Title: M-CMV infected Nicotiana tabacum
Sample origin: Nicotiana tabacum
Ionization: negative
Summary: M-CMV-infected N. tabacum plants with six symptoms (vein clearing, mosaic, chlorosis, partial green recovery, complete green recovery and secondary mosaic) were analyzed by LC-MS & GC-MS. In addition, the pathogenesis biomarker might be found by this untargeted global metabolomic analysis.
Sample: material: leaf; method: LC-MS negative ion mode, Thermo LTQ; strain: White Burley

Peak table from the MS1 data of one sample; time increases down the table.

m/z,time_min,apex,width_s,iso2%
370.6,5.09,1.2e3,3,-
743.3,5.09,9.2e2,7,-
267.2,5.10,6.7e3,2,-
791.6,5.10,2.9e3,4,-
407.2,5.10,1.2e3,5,-
289.3,5.10,9.2e2,7,-
545.3,5.11,7.3e3,7,-
579.0,5.11,3.7e3,3,-
335.3,5.11,2.1e3,5,-
580.4,5.11,1.6e3,3,-
544.6,5.11,1.2e3,11,-
732.7,5.11,9.9e2,4,-
756.5,5.11,9.6e2,5,-
702.5,5.11,9.3e2,6,-
928.7,5.11,9.2e2,5,-
675.6,5.11,8.3e2,3,-
396.8,5.12,7.2e3,2,-
757.4,5.12,3.3e3,2,-
645.5,5.12,2.4e3,4,-
120.1,5.12,1.5e3,59,-
543.5,5.12,1.4e3,4,-
389.2,5.12,1.0e3,9,-
259.2,5.12,8.1e2,11,-
501.3,5.13,5.6e3,3,-
322.4,5.13,4.3e3,2,-
182.2,5.13,2.1e3,15,-
792.6,5.13,1.6e3,3,-
482.5,5.13,1.5e3,5,-
414.5,5.13,1.5e3,10,-
435.3,5.13,1.5e3,15,-
390.3,5.13,1.4e3,10,-
939.6,5.13,9.9e2,4,-
639.5,5.13,9.0e2,6,-
323.3,5.13,4.7e3,3,-
584.9,5.13,4.0e3,2,-
609.5,5.13,3.4e3,4,-
375.2,5.13,3.3e3,2,-
377.2,5.13,3.0e3,3,-
270.3,5.13,2.7e3,12,-
376.4,5.13,2.3e3,3,-
336.2,5.13,1.7e3,7,-
715.6,5.13,1.7e3,5,-
330.2,5.13,1.6e3,2,-
602.6,5.13,1.3e3,4,-
208.2,5.13,1.3e3,14,-
548.6,5.13,1.2e3,6,-
777.4,5.13,1.1e3,12,-
589.4,5.13,1.1e3,3,-
275.3,5.13,8.7e2,12,-
452.8,5.13,8.6e2,9,-
339.3,5.14,4.8e3,3,-
206.2,5.14,4.3e3,2,-
611.5,5.14,2.7e3,6,-
205.1,5.14,2.3e3,20,-
111.1,5.14,2.0e3,5,-
649.6,5.14,1.4e3,7,-
917.5,5.14,1.3e3,8,-
220.3,5.14,9.2e2,14,-
721.2,5.14,8.4e2,6,-
313.3,5.15,7.5e3,5,-
619.0,5.15,5.9e3,2,-
288.2,5.15,4.2e3,2,-
621.1,5.15,2.5e3,4,-
463.3,5.15,1.4e3,14,-
886.3,5.15,1.2e3,3,-
465.3,5.15,1.1e3,8,-
719.4,5.15,9.0e2,2,-
279.3,5.16,3.8e3,2,-
579.3,5.16,2.5e3,3,-
443.3,5.16,2.3e3,3,-
96.2,5.16,2.0e3,3,-
421.3,5.16,1.4e3,5,-
665.1,5.16,1.3e3,2,-
212.2,5.16,1.0e3,7,-
527.3,5.16,5.5e3,2,-
249.2,5.16,4.6e3,2,-
378.3,5.16,2.6e3,4,-
342.4,5.16,1.6e3,3,-
273.2,5.16,1.3e3,12,-
547.4,5.16,1.2e3,12,-
210.1,5.16,1.1e3,11,-
923.8,5.16,9.6e2,5,-
777.8,5.16,8.4e2,4,-
699.0,5.17,4.3e3,3,-
160.3,5.17,3.3e3,4,-
633.7,5.17,1.1e3,3,-
449.4,5.18,2.7e3,3,-
689.6,5.19,2.2e3,3,-
362.5,5.19,1.7e3,3,-
696.5,5.19,1.6e3,13,-
771.6,5.19,1.0e3,8,-
773.6,5.19,1.0e3,7,-
944.6,5.19,9.6e2,4,-
535.5,5.19,9.4e2,5,-
386.6,5.19,9.3e2,8,-
324.8,5.20,6.2e3,2,-
890.0,5.20,6.1e3,3,-
887.3,5.20,3.5e3,6,-
612.5,5.20,1.5e3,9,-
268.2,5.20,1.3e3,4,-
665.4,5.20,1.1e3,3,-
439.0,5.20,1.0e3,7,-
337.2,5.20,7.5e3,2,-
264.4,5.20,6.3e3,2,-
317.4,5.20,4.4e3,2,-
921.6,5.20,3.4e3,4,-
351.3,5.20,2.8e3,3,-
537.3,5.20,2.5e3,6,-
592.5,5.20,2.2e3,3,-
328.7,5.20,2.0e3,5,-
352.6,5.20,1.9e3,4,-
453.3,5.20,1.4e3,7,-
656.2,5.20,1.1e3,3,-
266.4,5.20,1.1e3,14,-
261.2,5.20,1.1e3,11,-
795.6,5.20,1.0e3,4,-
497.2,5.20,9.7e2,11,-
681.7,5.20,8.6e2,7,-
455.8,5.21,6.7e3,3,-
412.3,5.21,5.7e3,3,-
455.2,5.21,4.5e3,2,-
819.7,5.21,4.0e3,15,-
382.4,5.21,4.0e3,4,-
290.2,5.21,3.6e3,2,-
357.1,5.21,3.1e3,8,-
444.4,5.21,2.5e3,2,-
394.1,5.21,2.4e3,9,-
771.1,5.21,2.2e3,3,-
120.3,5.21,2.1e3,8,-
713.4,5.21,2.1e3,4,-
405.6,5.21,1.8e3,6,-
666.7,5.21,1.3e3,4,-
466.3,5.21,1.2e3,9,-
750.8,5.21,1.2e3,6,-
698.0,5.21,1.2e3,4,-
821.7,5.21,9.5e2,5,-
971.6,5.21,9.3e2,6,-
395.4,5.22,5.3e3,2,-
343.4,5.22,4.9e3,3,-
629.5,5.22,2.3e3,6,-
774.8,5.22,2.3e3,4,-
574.8,5.22,2.1e3,3,-
690.7,5.22,2.1e3,5,-
860.6,5.22,1.1e3,5,-
650.1,5.23,1.7e3,2,-
451.4,5.23,1.5e3,9,-
280.5,5.23,1.3e3,6,-
759.9,5.23,1.3e3,4,-
716.9,5.23,1.2e3,4,-
196.3,5.23,1.2e3,2,-
430.4,5.23,1.2e3,10,-
240.2,5.23,1.1e3,14,-
487.5,5.23,4.2e3,2,-
197.2,5.23,4.0e3,2,-
464.5,5.23,2.5e3,2,-
391.2,5.23,2.3e3,7,-
211.2,5.23,2.2e3,10,-
670.7,5.23,1.5e3,2,-
499.2,5.23,1.3e3,9,-
651.2,5.23,1.2e3,5,-
212.1,5.23,9.8e2,3,-
654.7,5.23,9.4e2,5,-
203.0,5.23,9.0e2,5,-
221.4,5.24,5.1e3,2,-
551.2,5.24,5.1e3,2,-
657.2,5.24,3.2e3,1,-
597.6,5.24,2.3e3,1,-
709.6,5.24,1.2e3,3,-
748.8,5.24,1.1e3,4,-
832.1,5.24,1.1e3,6,-
468.4,5.24,8.4e2,3,-
254.5,5.25,3.4e3,13,-
399.2,5.25,3.1e3,5,-
700.7,5.25,2.0e3,6,-
683.7,5.25,1.9e3,5,-
645.1,5.25,1.4e3,3,-
668.4,5.25,1.3e3,3,-
549.3,5.25,1.1e3,7,-
727.6,5.25,9.4e2,13,-
247.2,5.25,8.3e2,12,-
106.3,5.26,7.0e3,6,-
699.1,5.26,6.2e3,2,-
787.7,5.26,5.8e3,10,-
356.6,5.26,3.5e3,6,-
489.7,5.26,2.7e3,3,-
380.5,5.26,1.9e3,6,-
316.3,5.26,1.8e3,2,-
513.6,5.26,1.3e3,2,-
687.5,5.26,9.0e2,7,-
557.5,5.26,8.9e2,4,-
397.3,5.27,4.6e3,6,-
632.7,5.27,3.1e3,3,-
651.6,5.27,2.1e3,3,-
407.4,5.27,1.8e3,6,-
448.6,5.27,1.5e3,7,-
923.5,5.27,1.2e3,5,-
478.6,5.27,1.2e3,2,-
675.0,5.27,3.3e3,4,-
440.6,5.27,1.6e3,8,-
374.1,5.27,1.6e3,7,-
454.6,5.27,1.4e3,9,-
85.0,5.27,1.3e3,17,-
694.5,5.27,1.2e3,17,-
491.7,5.27,1.2e3,4,-
176.3,5.27,1.2e3,4,-
987.5,5.27,1.1e3,6,-
359.3,5.28,5.3e3,3,-
563.0,5.28,2.4e3,4,-
370.9,5.28,1.7e3,8,-
274.3,5.28,1.6e3,6,-
389.3,5.28,1.3e3,5,-
140.2,5.28,1.1e3,5,-
678.2,5.28,9.0e2,4,-
415.3,5.29,4.1e3,3,-
413.3,5.29,2.7e3,5,-
417.3,5.29,2.4e3,4,-
362.4,5.29,2.0e3,10,-
416.3,5.29,2.0e3,10,-
402.2,5.29,1.6e3,16,-
303.3,5.29,1.6e3,7,-
459.4,5.29,1.6e3,5,-
418.4,5.29,1.4e3,3,-
250.4,5.30,7.0e3,3,-
233.3,5.30,6.7e3,2,-
243.1,5.30,5.2e3,17,-
797.5,5.30,3.3e3,2,-
709.5,5.30,3.3e3,2,-
96.3,5.30,3.1e3,4,-
390.2,5.30,2.1e3,3,-
757.6,5.30,1.9e3,2,-
752.4,5.30,1.7e3,5,-
781.7,5.30,1.6e3,8,-
961.2,5.30,1.6e3,4,-
960.3,5.30,1.6e3,3,-
382.9,5.30,1.6e3,4,-
597.3,5.30,7.1e3,1,-
349.2,5.30,6.0e3,2,-
929.4,5.30,4.4e3,4,-
697.5,5.30,3.9e3,2,-
710.7,5.30,3.8e3,2,-
932.0,5.30,3.4e3,4,-
392.5,5.30,3.3e3,11,-
711.6,5.30,3.3e3,3,-
712.6,5.30,2.9e3,3,-
725.6,5.30,2.7e3,2,-
611.5,5.30,2.6e3,3,-
628.6,5.30,2.0e3,5,-
911.6,5.30,1.8e3,2,-
465.5,5.30,1.3e3,8,-
944.7,5.30,1.2e3,2,-
120.1,5.30,1.1e3,3,-
292.4,5.31,2.9e3,4,-
364.5,5.31,2.3e3,4,-
966.8,5.31,2.2e3,3,-
940.7,5.31,1.7e3,3,-
363.3,5.31,1.6e3,8,-
762.9,5.31,1.1e3,3,-
220.3,5.31,1.1e3,5,-
441.5,5.31,9.7e2,10,-
477.4,5.31,9.6e2,10,-
225.2,5.32,6.3e3,3,-
671.1,5.32,5.4e3,2,-
352.4,5.32,4.7e3,4,-
657.1,5.32,3.9e3,2,-
573.3,5.32,2.7e3,6,-
674.5,5.32,2.4e3,3,-
479.4,5.32,1.5e3,4,-
449.5,5.33,5.3e3,3,-
338.3,5.33,5.2e3,3,-
399.6,5.33,3.2e3,6,-
439.5,5.33,2.8e3,4,-
496.5,5.33,2.7e3,4,-
209.2,5.33,2.3e3,5,-
275.2,5.33,2.3e3,2,-
773.3,5.33,2.2e3,5,-
820.7,5.33,2.2e3,11,-
237.3,5.33,1.9e3,4,-
379.2,5.33,5.0e3,3,-
612.8,5.33,4.7e3,3,-
361.1,5.33,3.3e3,5,-
514.8,5.33,2.5e3,2,-
475.0,5.33,2.3e3,4,-
625.2,5.33,2.2e3,4,-
969.7,5.33,1.8e3,6,-
289.3,5.33,1.7e3,4,-
368.3,5.33,1.0e3,9,-
384.7,5.34,4.3e3,5,-
631.2,5.34,4.1e3,3,-
301.4,5.34,3.3e3,4,-
219.2,5.34,3.1e3,10,-
959.3,5.34,3.1e3,5,-
511.4,5.34,3.0e3,2,-
876.6,5.34,2.7e3,4,-
258.5,5.34,2.6e3,3,-
665.8,5.34,2.2e3,3,-
905.3,5.34,1.5e3,3,-
467.4,5.34,1.5e3,14,-
771.8,5.34,1.4e3,3,-
603.7,5.34,1.2e3,3,-
706.2,5.34,9.9e2,4,-
323.3,5.35,5.9e3,8,-
305.3,5.35,4.3e3,2,-
845.6,5.35,4.2e3,4,-
355.3,5.35,4.1e3,2,-
539.5,5.35,2.5e3,3,-
599.5,5.35,2.4e3,6,-
821.8,5.35,2.3e3,4,-
306.3,5.35,1.7e3,4,-
679.2,5.35,5.4e3,2,-
592.6,5.35,5.4e3,3,-
901.6,5.35,5.0e3,4,24
459.1,5.35,4.0e3,3,-
419.3,5.35,3.5e3,4,-
480.6,5.35,3.2e3,3,-
388.6,5.35,2.8e3,3,-
387.3,5.35,2.6e3,2,-
672.5,5.35,2.4e3,6,-
765.5,5.35,2.3e3,7,-
747.5,5.35,2.1e3,6,-
952.5,5.35,1.7e3,5,-
443.4,5.35,1.7e3,10,-
988.2,5.35,1.6e3,3,-
962.5,5.35,1.6e3,3,-
858.7,5.35,1.4e3,2,-
964.6,5.35,1.3e3,4,-
841.3,5.35,1.2e3,4,-
501.5,5.35,1.2e3,3,-
263.2,5.36,5.5e3,2,-
847.5,5.36,5.1e3,6,-
917.5,5.36,4.8e3,4,-
989.8,5.36,4.6e3,3,-
610.5,5.36,2.6e3,7,-
207.2,5.36,2.2e3,6,-
743.5,5.36,2.1e3,4,-
942.6,5.36,2.0e3,5,-
651.7,5.36,1.7e3,4,-
342.4,5.36,1.5e3,4,-
823.8,5.36,9.8e2,4,-
643.8,5.37,6.0e3,4,-
649.6,5.37,5.9e3,4,-
757.7,5.37,4.3e3,3,-
613.5,5.37,4.3e3,2,-
474.4,5.37,3.7e3,2,-
515.5,5.37,3.4e3,6,-
370.8,5.37,2.9e3,2,-
393.8,5.37,2.8e3,4,-
805.5,5.37,2.4e3,2,-
960.4,5.37,2.1e3,3,-
514.5,5.37,1.9e3,9,-
604.5,5.37,1.7e3,4,-
691.5,5.37,1.4e3,2,-
461.6,5.37,1.3e3,3,-
859.7,5.37,1.3e3,5,-
955.6,5.37,1.1e3,3,-
774.7,5.38,5.3e3,3,-
627.6,5.38,5.2e3,4,-
889.4,5.38,4.7e3,6,-
267.3,5.38,4.5e3,3,-
453.6,5.38,1.6e3,3,-
469.5,5.38,1.5e3,4,-
481.4,5.39,7.1e3,4,-
328.7,5.39,2.5e3,4,-
515.1,5.39,2.3e3,3,-
98.1,5.39,2.1e3,7,-
142.2,5.39,1.6e3,4,-
997.1,5.39,9.8e2,4,-
352.3,5.39,6.2e3,3,-
421.4,5.39,6.0e3,2,-
700.6,5.39,5.8e3,3,-
519.6,5.39,3.9e3,2,-
860.6,5.39,3.8e3,5,-
697.5,5.39,3.6e3,2,-
810.6,5.39,3.1e3,6,-
320.6,5.39,2.9e3,4,-
536.9,5.39,2.8e3,2,-
941.5,5.39,2.7e3,10,-
385.2,5.39,2.7e3,6,-
292.4,5.39,2.6e3,3,-
391.2,5.39,2.6e3,8,-
862.5,5.39,2.5e3,4,-
538.4,5.39,2.5e3,3,-
512.5,5.39,2.5e3,2,-
687.5,5.39,2.4e3,6,-
174.1,5.39,2.4e3,11,-
705.6,5.39,2.3e3,5,-
863.6,5.39,2.3e3,3,-
607.5,5.39,1.7e3,4,-
681.8,5.39,1.7e3,4,-
979.0,5.39,1.6e3,5,-
853.4,5.39,1.6e3,3,-
316.3,5.39,1.3e3,4,-
300.3,5.40,7.4e3,2,-
641.5,5.40,6.4e3,3,-
314.3,5.40,4.7e3,3,-
815.7,5.40,4.4e3,4,-
753.5,5.40,4.3e3,9,-
489.2,5.40,2.8e3,3,-
797.7,5.40,2.6e3,5,-
107.9,5.40,1.9e3,8,-
498.5,5.40,1.7e3,3,-
